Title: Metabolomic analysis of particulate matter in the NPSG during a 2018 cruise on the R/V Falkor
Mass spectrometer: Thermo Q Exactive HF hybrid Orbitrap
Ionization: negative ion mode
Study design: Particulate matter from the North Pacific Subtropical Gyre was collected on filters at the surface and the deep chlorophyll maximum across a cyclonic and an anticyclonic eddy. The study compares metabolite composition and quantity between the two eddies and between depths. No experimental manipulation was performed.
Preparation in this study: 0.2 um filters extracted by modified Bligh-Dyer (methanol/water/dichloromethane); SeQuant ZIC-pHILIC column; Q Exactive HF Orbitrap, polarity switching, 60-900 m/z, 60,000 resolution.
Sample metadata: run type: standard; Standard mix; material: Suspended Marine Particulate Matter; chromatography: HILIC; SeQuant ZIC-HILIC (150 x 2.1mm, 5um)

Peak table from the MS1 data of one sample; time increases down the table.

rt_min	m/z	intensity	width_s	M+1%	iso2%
19.19	80.916	1.3e5	70	-	-
19.19	191.057	1.2e5	6	-	-
19.19	120.019	1.2e5	7	-	-
19.19	119.060	1.2e5	8	-	-
19.21	60.869	4.9e5	15	-	-
19.21	130.040	4.7e5	9	-	-
19.21	76.987	1.8e5	5	-	-
19.21	116.024	1.7e5	10	-	-
19.21	96.008	1.7e5	7	-	-
19.21	123.019	1.4e5	7	-	-
19.21	136.978	1.3e5	30	-	-
19.24	60.956	2.9e5	36	-	-
19.24	115.039	1.5e5	19	-	-
19.24	207.953	1.0e5	6	-	-
19.24	174.067	1.0e5	7	-	-
19.24	80.011	1.0e5	9	-	-
19.25	95.979	1.2e5	28	-	-
19.25	116.927	1.1e5	6	-	-
19.27	135.970	9.1e4	8	-	-
19.27	83.993	8.0e4	8	-	-
19.28	174.940	1.3e5	81	-	-
19.28	208.949	1.0e5	32	-	-
19.28	158.008	9.5e4	11	-	-
19.28	134.985	8.8e4	8	-	-
19.33	129.091	8.1e4	5	-	-
19.34	96.969	1.2e5	12	-	-
19.34	311.897	1.0e5	6	-	-
19.39	137.940	1.9e5	8	-	-
19.39	178.062	1.2e5	10	-	-
19.39	100.003	1.1e5	8	-	-
19.40	227.327	1.8e5	22	-	-
19.40	60.973	1.3e5	13	-	-
19.40	108.038	8.1e4	11	-	-
19.42	174.974	1.0e5	15	-	-
19.44	134.960	1.8e5	15	-	-
19.44	67.029	1.5e5	11	-	-
19.44	94.963	1.1e5	45	-	-
19.45	60.978	1.1e5	5	-	-
19.45	135.970	6.9e4	19	-	-
19.47	61.027	3.1e5	11	-	-
19.47	227.324	1.6e5	12	-	-
19.47	96.959	1.3e5	30	-	-
19.47	134.985	1.0e5	5	-	-
19.47	101.023	9.9e4	12	-	-
19.48	61.002	2.8e5	8	-	-
19.48	115.039	1.2e5	16	-	-
19.53	83.993	8.4e4	7	-	-
19.54	150.030	2.5e5	19	-	-
19.54	108.056	2.1e5	9	-	-
19.54	84.019	1.8e5	16	-	-
19.54	179.057	1.4e5	8	-	-
19.54	104.024	1.2e5	14	-	-
19.54	112.039	9.4e4	7	-	-
19.56	129.055	1.0e5	6	-	-
19.57	60.974	1.9e5	24	-	-
19.57	61.011	1.5e5	7	-	-
19.57	166.054	8.8e4	7	-	-
19.60	119.024	4.6e5	7	-	-
19.60	133.040	4.0e5	4	-	-
19.60	147.067	3.6e5	5	-	-
19.60	150.958	2.2e5	14	-	-
19.60	89.013	2.1e5	6	-	-
19.60	201.078	2.1e5	17	-	-
19.60	184.062	1.9e5	5	-	-
19.60	161.082	1.9e5	9	-	-
19.60	178.061	1.6e5	5	-	-
19.60	133.059	1.4e5	29	-	-
19.60	210.078	1.4e5	11	-	-
19.60	228.089	1.2e5	12	-	-
19.60	230.967	9.4e4	13	-	-
19.62	60.979	1.3e5	45	-	-
19.62	220.944	9.2e4	10	-	-
19.63	196.063	9.4e4	6	-	-
19.63	138.913	9.2e4	7	-	-
19.65	129.091	7.7e4	12	-	-
19.66	134.960	9.3e4	4	-	-
19.68	61.010	1.4e5	53	-	-
19.69	166.061	1.7e5	15	-	-
19.71	135.030	1.2e5	9	-	-
19.72	150.066	4.6e5	7	-	-
19.72	110.035	4.6e5	6	-	-
19.72	98.024	4.5e5	6	-	-
19.72	111.055	4.5e5	7	-	-
19.72	121.040	4.2e5	6	-	-
19.72	124.051	4.0e5	6	-	-
19.72	99.019	3.3e5	6	-	-
19.72	138.066	3.2e5	11	-	-
19.72	111.019	3.1e5	5	-	-
19.72	160.051	3.0e5	10	-	-
19.72	114.019	2.9e5	8	-	-
19.72	94.004	2.8e5	5	-	-
19.72	140.046	2.7e5	5	-	-
19.72	84.019	2.3e5	5	-	-
19.72	113.034	2.3e5	15	-	-
19.72	139.050	2.2e5	5	-	-
19.72	76.987	1.9e5	7	-	-
19.72	127.050	1.8e5	7	-	-
19.72	135.055	1.8e5	8	-	-
19.72	98.035	1.7e5	11	-	-
19.72	96.056	1.7e5	6	-	-
19.72	132.019	1.5e5	5	-	-
19.72	179.057	1.5e5	12	-	-
19.72	184.062	1.2e5	5	-	-
19.72	191.093	1.2e5	5	-	-
19.72	100.003	1.2e5	4	-	-
19.72	112.039	9.6e4	15	-	-
19.72	119.060	7.8e4	4	-	-
19.74	82.040	4.8e5	6	-	-
19.74	69.008	4.2e5	5	-	-
19.74	149.046	3.5e5	7	-	-
19.74	161.046	3.4e5	17	-	-
19.74	97.040	3.4e5	5	-	-
19.74	137.035	3.0e5	6	-	-
19.74	96.008	2.9e5	7	-	-
19.74	152.046	2.7e5	5	-	-
19.74	138.030	1.9e5	15	-	-
19.74	178.061	1.7e5	5	-	-
19.74	104.024	1.5e5	5	-	-
19.74	101.034	1.3e5	45	-	-
19.74	164.082	1.2e5	14	-	-
19.74	203.093	9.9e4	18	-	-
19.74	136.978	9.1e4	19	-	-
19.74	83.993	7.8e4	13	-	-
19.74	158.072	6.9e4	9	-	-
19.75	193.073	1.2e5	4	-	-
19.77	135.944	3.3e5	174	-	-
19.77	230.967	1.7e5	8	-	-
19.77	101.023	1.0e5	14	-	-
19.81	227.327	1.6e5	23	-	-
19.81	121.028	1.3e5	30	-	-
19.81	95.979	9.8e4	5	-	-
19.83	158.007	6.5e4	11	-	-
19.84	202.073	2.4e5	5	-	-
19.84	216.089	1.8e5	5	-	-
19.84	184.062	1.5e5	30	-	-
19.84	87.044	1.4e5	29	-	-
19.84	84.019	1.4e5	6	-	-
19.84	84.008	1.3e5	8	-	-
19.84	228.089	1.2e5	11	-	-
19.84	135.030	1.1e5	6	-	-
19.84	257.948	1.1e5	11	-	-
19.84	87.019	9.3e4	15	-	-
19.84	204.089	9.1e4	4	-	-
19.84	151.050	8.8e4	10	-	-
19.84	208.949	8.3e4	8	-	-
19.86	69.008	2.1e5	7	-	-
19.86	165.077	1.0e5	6	-	-
19.89	157.997	9.1e4	11	-	-
19.91	220.179	9.2e4	9	-	-
19.92	256.947	2.0e5	42	-	-
19.97	99.044	1.0e5	15	-	-
19.97	95.979	8.4e4	8	-	-
19.98	89.013	1.4e5	21	-	-
19.98	134.960	1.2e5	37	-	-
20.00	258.944	8.6e4	9	-	-
20.01	60.967	4.8e5	6	-	-
20.01	60.974	1.5e5	22	-	-
20.01	61.010	1.4e5	13	-	-
20.01	61.009	1.3e5	20	-	-
20.01	61.005	1.3e5	10	-	-
20.03	142.962	3.2e5	57	-	-
20.03	173.977	2.1e5	24	-	-
20.03	61.004	1.3e5	6	-	-
20.03	184.937	1.2e5	32	-	-
20.04	129.091	8.9e4	14	-	-
20.06	61.027	2.9e5	36	-	-
20.06	101.023	1.1e5	12	-	-
20.06	136.978	1.0e5	8	-	-
20.06	191.093	9.0e4	8	-	-
20.07	203.093	1.2e5	8	-	-
20.07	199.170	1.2e5	7	-	-
20.07	248.922	9.6e4	7	-	-
20.07	78.918	8.6e4	16	-	-
20.09	193.073	1.5e5	6	-	-
20.09	185.082	1.3e5	21	-	-
20.09	127.050	1.2e5	6	-	-
20.09	104.024	1.2e5	9	-	-
20.09	200.094	1.2e5	5	-	-
20.09	159.030	1.1e5	7	-	-
20.09	199.062	1.0e5	8	-	-
20.09	225.089	9.7e4	8	-	-
20.09	179.057	9.2e4	10	-	-
20.09	84.019	8.5e4	11	-	-
20.09	196.062	8.3e4	6	-	-
20.10	60.967	5.0e5	5	-	-
20.10	73.028	1.8e5	60	-	-
20.13	67.029	1.7e5	8	-	-
20.13	110.043	1.4e5	11	-	-
20.13	165.077	1.3e5	7	-	-
20.13	166.957	1.3e5	30	-	-
20.13	80.916	1.3e5	6	-	-
20.13	129.055	1.0e5	26	-	-
20.15	61.017	5.1e5	6	-	-
20.15	238.949	2.8e5	30	-	-
20.15	125.899	9.4e4	7	-	-
20.16	135.066	7.2e4	7	-	-
20.19	182.955	1.5e5	11	-	-
20.19	246.930	1.1e5	21	-	-
20.21	198.956	2.6e5	51	-	-
20.21	101.060	1.4e5	14	-	-
